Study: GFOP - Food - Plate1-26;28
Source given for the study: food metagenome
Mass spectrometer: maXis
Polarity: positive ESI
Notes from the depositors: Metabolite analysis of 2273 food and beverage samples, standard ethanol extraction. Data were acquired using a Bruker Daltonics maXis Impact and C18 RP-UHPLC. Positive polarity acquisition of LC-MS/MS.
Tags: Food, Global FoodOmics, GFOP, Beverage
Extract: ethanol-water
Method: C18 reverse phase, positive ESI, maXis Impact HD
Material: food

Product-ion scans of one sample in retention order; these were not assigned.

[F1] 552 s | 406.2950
{"productMz": [150.055, 164.070, 360.290, 361.292, 370.272, 388.284, 389.288, 390.289, 403.404, 406.295], "y": [64, 49, 1000, 245, 47, 937, 229, 43, 66, 341]}

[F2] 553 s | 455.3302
{"productMz": [97.009, 294.316, 295.317, 306.313, 318.318, 335.275, 336.301, 352.308, 353.311, 364.330, 434.337, 435.334, 452.342, 455.329], "y": [59, 317, 71, 107, 73, 103, 126, 1000, 226, 65, 200, 79, 67, 415]}

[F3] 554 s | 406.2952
{"productMz": [150.051, 164.069, 178.047, 178.084, 360.289, 361.291, 362.300, 370.273, 388.284, 389.289, 403.404, 406.296], "y": [49, 58, 44, 43, 1000, 225, 45, 69, 866, 193, 147, 264]}

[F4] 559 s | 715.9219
{"productMz": [126.054, 138.054, 144.064, 168.064, 186.075, 204.085, 205.087, 252.268, 264.267, 265.271, 282.279, 502.498, 520.509, 521.512], "y": [359, 262, 358, 120, 495, 713, 67, 96, 1000, 222, 165, 99, 368, 142]}

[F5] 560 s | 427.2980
{"productMz": [127.038, 162.019, 298.257, 326.306, 337.272, 338.278, 362.318, 384.258, 386.315, 406.307, 407.307, 408.316, 424.315, 425.319], "y": [705, 78, 186, 114, 1000, 177, 130, 113, 330, 313, 239, 78, 146, 143]}

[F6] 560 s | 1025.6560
{"productMz": [291.194, 349.197, 699.444, 700.450, 713.424, 714.428, 1023.640, 1025.654], "y": [9, 15, 29, 15, 16, 7, 10, 1000]}

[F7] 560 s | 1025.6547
{"productMz": [291.194, 349.199, 699.446, 700.447, 713.423, 714.432, 1023.643, 1025.655], "y": [6, 19, 36, 16, 18, 6, 6, 1000]}

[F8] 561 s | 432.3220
{"productMz": [176.082, 178.100, 386.316, 387.320, 388.325, 432.322], "y": [67, 58, 1000, 324, 56, 315]}

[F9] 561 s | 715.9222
{"productMz": [126.054, 138.055, 144.064, 168.064, 184.073, 186.075, 204.086, 252.267, 264.268, 265.271, 282.277, 502.499, 520.509, 521.511], "y": [353, 233, 347, 144, 187, 499, 587, 78, 1000, 172, 185, 100, 329, 137]}

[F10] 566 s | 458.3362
{"productMz": [86.096, 116.052, 140.105, 172.076, 240.268, 281.230, 298.255, 299.258, 354.337, 412.333, 413.337, 440.326, 441.333, 458.341], "y": [62, 102, 89, 106, 231, 88, 1000, 195, 142, 385, 94, 342, 123, 232]}

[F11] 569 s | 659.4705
{"productMz": [146.981, 184.073, 185.074, 313.275, 335.221, 351.214, 656.452, 657.469, 659.471], "y": [17, 85, 23, 18, 16, 33, 29, 143, 1000]}

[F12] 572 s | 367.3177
{"productMz": [110.059, 264.265, 285.006, 299.062, 337.284, 365.347, 365.392, 367.317], "y": [43, 24, 45, 37, 47, 32, 155, 1000]}

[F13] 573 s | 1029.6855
{"productMz": [349.199, 367.209, 685.466, 686.468, 703.474, 704.480, 717.452, 731.436, 732.439, 1025.652, 1026.660, 1027.667, 1029.685], "y": [10, 17, 12, 5, 15, 8, 6, 11, 5, 15, 18, 35, 1000]}

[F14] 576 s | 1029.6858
{"productMz": [349.197, 367.210, 685.463, 703.471, 704.481, 731.432, 1025.654, 1026.661, 1027.667, 1029.686], "y": [6, 9, 7, 11, 5, 7, 14, 19, 41, 1000]}

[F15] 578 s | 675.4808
{"productMz": [184.071, 236.164, 335.220, 339.291, 577.516, 672.486, 672.565, 673.470, 673.576, 675.481], "y": [54, 20, 13, 34, 16, 48, 17, 109, 13, 1000]}

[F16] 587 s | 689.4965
{"productMz": [184.072, 321.237, 335.218, 336.219, 339.289, 349.201, 350.307, 353.232, 377.268, 391.245, 392.254, 686.475, 687.480, 689.497], "y": [9, 9, 61, 12, 6, 9, 8, 10, 11, 25, 8, 8, 86, 1000]}

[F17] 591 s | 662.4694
{"productMz": [184.071, 277.215, 313.273, 349.198, 350.201, 405.224, 406.229, 662.469], "y": [14, 16, 20, 234, 37, 73, 19, 1000]}

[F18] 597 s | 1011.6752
{"productMz": [291.194, 335.220, 349.198, 685.464, 686.466, 699.446, 700.451, 1007.700, 1009.656, 1011.676], "y": [7, 6, 13, 19, 8, 34, 14, 5, 9, 1000]}

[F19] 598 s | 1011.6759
{"productMz": [277.217, 291.195, 295.227, 335.220, 349.198, 685.468, 686.468, 699.445, 700.446, 1007.644, 1008.655, 1009.658, 1011.676], "y": [5, 8, 9, 9, 14, 19, 9, 30, 13, 12, 13, 12, 1000]}

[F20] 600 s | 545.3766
{"productMz": [104.106, 120.079, 184.073, 206.061, 294.318, 295.311, 335.275, 352.302, 353.304, 354.306, 442.364, 443.376, 542.492, 545.374], "y": [54, 133, 1000, 57, 122, 51, 50, 684, 164, 58, 93, 50, 65, 300]}

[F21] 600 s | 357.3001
{"productMz": [128.047, 146.058, 147.062, 184.073, 357.296], "y": [64, 1000, 147, 41, 64]}

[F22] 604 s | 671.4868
{"productMz": [184.072, 671.485], "y": [1000, 443]}

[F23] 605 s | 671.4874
{"productMz": [184.072, 669.489, 671.485], "y": [1000, 183, 279]}

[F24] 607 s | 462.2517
{"productMz": [130.997, 149.058, 179.069, 319.306, 341.232, 342.237, 414.347, 415.353, 416.358, 459.467, 460.355, 460.405, 460.471], "y": [102, 56, 76, 78, 208, 61, 1000, 290, 65, 266, 482, 82, 139]}

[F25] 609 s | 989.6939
{"productMz": [123.079, 264.267, 273.184, 291.195, 292.199, 355.284, 365.232, 520.512, 627.464, 645.475, 646.477, 663.481, 987.677, 989.693], "y": [243, 324, 378, 908, 158, 134, 199, 246, 146, 263, 141, 140, 1000, 287]}

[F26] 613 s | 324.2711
{"productMz": [95.087, 97.010, 99.027, 116.052, 126.090, 278.284, 280.298, 294.315, 304.299, 322.255, 322.310, 324.270], "y": [44, 61, 48, 107, 148, 41, 81, 53, 41, 83, 1000, 275]}

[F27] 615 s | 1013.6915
{"productMz": [291.196, 349.197, 351.212, 367.206, 687.480, 688.491, 715.441, 716.436, 1009.661, 1010.672, 1011.676, 1013.692], "y": [20, 9, 50, 11, 12, 14, 10, 9, 17, 13, 221, 1000]}

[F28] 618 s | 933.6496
{"productMz": [184.079, 227.201, 228.204, 286.994, 305.980, 929.695, 930.624, 931.206, 931.539, 931.607, 931.667, 933.649], "y": [13, 40, 20, 12, 15, 12, 8, 18, 14, 13, 8, 1000]}

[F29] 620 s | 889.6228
{"productMz": [184.071, 227.199, 228.202, 305.980, 341.304, 627.537, 628.540, 887.629, 889.623], "y": [5, 22, 13, 5, 8, 23, 13, 5, 1000]}

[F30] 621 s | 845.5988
{"productMz": [184.071, 227.199, 228.203, 845.597], "y": [8, 15, 11, 1000]}
